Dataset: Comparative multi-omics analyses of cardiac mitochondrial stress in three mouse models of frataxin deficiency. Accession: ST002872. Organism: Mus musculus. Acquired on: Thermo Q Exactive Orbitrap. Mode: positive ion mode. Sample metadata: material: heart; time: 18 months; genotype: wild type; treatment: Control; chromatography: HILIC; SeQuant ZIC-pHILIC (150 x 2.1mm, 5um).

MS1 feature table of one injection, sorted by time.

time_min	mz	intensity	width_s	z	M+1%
19.06	206.067	5.0e4	19	-	-
19.06	191.054	4.8e4	31	-	-
19.06	165.087	4.5e4	8	-	-
19.06	231.108	4.4e4	20	-	-
19.06	176.103	4.3e4	7	-	-
19.08	174.076	5.9e4	30	-	-
19.08	135.053	5.0e4	11	-	-
19.08	176.043	4.7e4	32	-	-
19.08	327.008	4.3e4	15	-	-
19.13	267.172	5.3e4	15	-	-
19.15	234.077	2.4e5	14	-	-
19.15	102.091	2.3e5	11	-	-
19.15	128.070	2.0e5	30	-	-
19.15	129.091	1.3e5	21	-	-
19.15	124.039	1.3e5	60	-	-
19.15	143.107	1.2e5	21	-	-
19.15	141.091	1.0e5	23	-	-
19.15	199.169	8.5e4	11	-	-
19.15	93.021	5.7e4	15	-	-
19.15	165.066	5.7e4	16	-	-
19.15	214.091	5.0e4	21	-	-
19.15	205.069	4.8e4	27	-	-
19.15	164.056	4.4e4	30	-	-
19.15	304.175	3.3e4	15	-	-
19.17	127.061	4.2e5	11	-	-
19.17	165.077	3.6e5	11	-	-
19.17	136.087	3.4e5	12	-	-
19.17	171.087	3.4e5	11	-	-
19.17	84.044	3.1e5	11	-	-
19.17	154.061	3.0e5	11	-	-
19.17	149.082	2.3e5	11	-	-
19.17	181.072	2.2e5	11	-	-
19.17	169.108	2.1e5	12	-	-
19.17	184.072	2.1e5	11	-	-
19.17	139.061	2.0e5	11	-	-
19.17	185.103	2.0e5	6	-	-
19.17	164.082	2.0e5	11	-	-
19.17	136.022	1.8e5	63	-	-
19.17	144.065	1.7e5	59	-	-
19.17	193.108	1.7e5	12	-	-
19.17	428.036	1.5e5	7	-	-
19.17	177.077	1.5e5	11	-	-
19.17	191.093	1.5e5	11	-	-
19.17	194.104	1.5e5	6	-	-
19.17	126.055	1.5e5	20	-	-
19.17	153.066	1.4e5	30	-	-
19.17	162.112	1.4e5	7	-	-
19.17	163.098	1.3e5	11	-	-
19.17	139.086	1.3e5	12	-	-
19.17	210.098	1.1e5	6	-	-
19.17	148.087	1.1e5	13	-	-
19.17	206.103	1.1e5	12	-	-
19.17	173.103	1.0e5	6	-	-
19.17	196.083	1.0e5	6	-	-
19.17	135.066	9.9e4	11	-	-
19.17	160.133	9.4e4	7	-	-
19.17	155.056	9.4e4	6	-	-
19.17	172.108	9.3e4	6	-	-
19.17	224.114	9.2e4	5	-	-
19.17	176.093	9.2e4	11	-	-
19.17	204.123	8.8e4	7	-	-
19.17	178.109	8.5e4	11	-	-
19.17	208.119	8.4e4	11	-	-
19.17	115.075	8.3e4	11	-	-
19.17	218.103	8.0e4	11	-	-
19.17	236.114	8.0e4	5	-	-
19.17	164.093	7.8e4	11	-	-
19.17	211.119	7.7e4	11	-	-
19.17	165.113	7.7e4	11	-	-
19.17	182.103	7.6e4	11	-	-
19.17	234.098	7.5e4	6	-	-
19.17	178.097	7.3e4	15	-	-
19.17	199.119	7.2e4	11	-	-
19.17	150.102	7.0e4	6	-	-
19.17	168.113	6.8e4	21	-	-
19.17	205.108	6.5e4	13	-	-
19.17	109.076	6.4e4	30	-	-
19.17	193.072	6.2e4	6	-	-
19.17	127.069	6.2e4	11	-	-
19.17	142.086	6.1e4	11	-	-
19.17	204.088	6.0e4	20	-	-
19.17	168.088	5.9e4	11	-	-
19.17	149.071	5.8e4	14	-	-
19.17	151.050	5.8e4	11	-	-
19.17	136.056	5.7e4	7	-	-
19.17	208.083	5.5e4	6	-	-
19.17	268.104	5.3e4	23	-	-
19.17	229.227	5.2e4	15	-	-
19.17	228.232	5.1e4	11	-	-
19.17	137.046	5.0e4	23	-	-
19.17	161.117	5.0e4	62	-	-
19.17	129.054	4.8e4	33	-	-
19.17	156.066	4.7e4	21	-	-
19.17	224.078	4.6e4	13	-	-
19.17	167.056	4.6e4	27	-	-
19.17	151.087	4.6e4	16	-	-
19.17	172.097	4.4e4	21	-	-
19.17	232.119	4.3e4	6	-	-
19.17	126.077	4.3e4	15	-	-
19.17	354.284	4.2e4	6	-	-
19.17	188.092	4.1e4	5	-	-
19.17	113.046	4.0e4	36	-	-
19.17	160.097	4.0e4	34	-	-
19.17	99.092	3.9e4	7	-	-
19.17	536.165	3.8e4	15	-	-
19.17	125.060	3.7e4	11	-	-
19.17	202.122	3.6e4	23	-	-
19.19	205.029	4.4e5	6	-	-
19.19	163.018	4.0e5	6	-	-
19.19	142.948	4.0e5	7	-	-
19.19	116.070	3.0e5	11	-	-
19.19	204.045	2.1e5	6	-	-
19.19	86.060	2.0e5	11	-	-
19.19	149.023	1.9e5	21	-	-
19.19	198.001	1.8e5	7	-	-
19.19	144.023	1.5e5	6	-	-
19.19	130.086	1.5e5	11	-	-
19.19	222.001	1.4e5	6	-	-
19.19	227.060	1.4e5	7	-	-
19.19	175.119	1.3e5	12	-	-
19.19	145.007	1.2e5	6	-	-
19.19	180.159	1.2e5	12	-	-
19.19	203.061	9.4e4	7	-	-
19.19	128.143	9.3e4	11	-	-
19.19	239.139	9.0e4	7	-	-
19.19	462.146	8.6e4	16	-	-
19.19	275.978	7.9e4	11	-	-
19.19	190.108	7.3e4	7	-	-
19.19	144.102	7.0e4	12	-	-
19.19	147.113	6.9e4	21	-	-
19.19	194.085	6.4e4	14	-	-
19.19	164.136	6.4e4	11	-	-
19.19	247.166	6.3e4	7	-	-
19.19	125.096	6.0e4	20	-	-
19.19	229.154	5.8e4	12	-	-
19.19	187.029	5.8e4	6	-	-
19.19	141.102	5.5e4	11	-	-
19.19	122.060	5.4e4	20	-	-
19.19	140.071	5.3e4	21	-	-
19.19	240.011	4.9e4	11	-	-
19.19	72.081	4.8e4	14	-	-
19.19	101.060	4.7e4	33	-	-
19.19	136.075	4.7e4	11	-	-
19.19	246.055	4.4e4	7	-	-
19.19	171.138	4.4e4	15	-	-
19.19	202.108	4.2e4	7	-	-
19.19	152.071	3.7e4	7	-	-
19.19	139.112	3.5e4	11	-	-
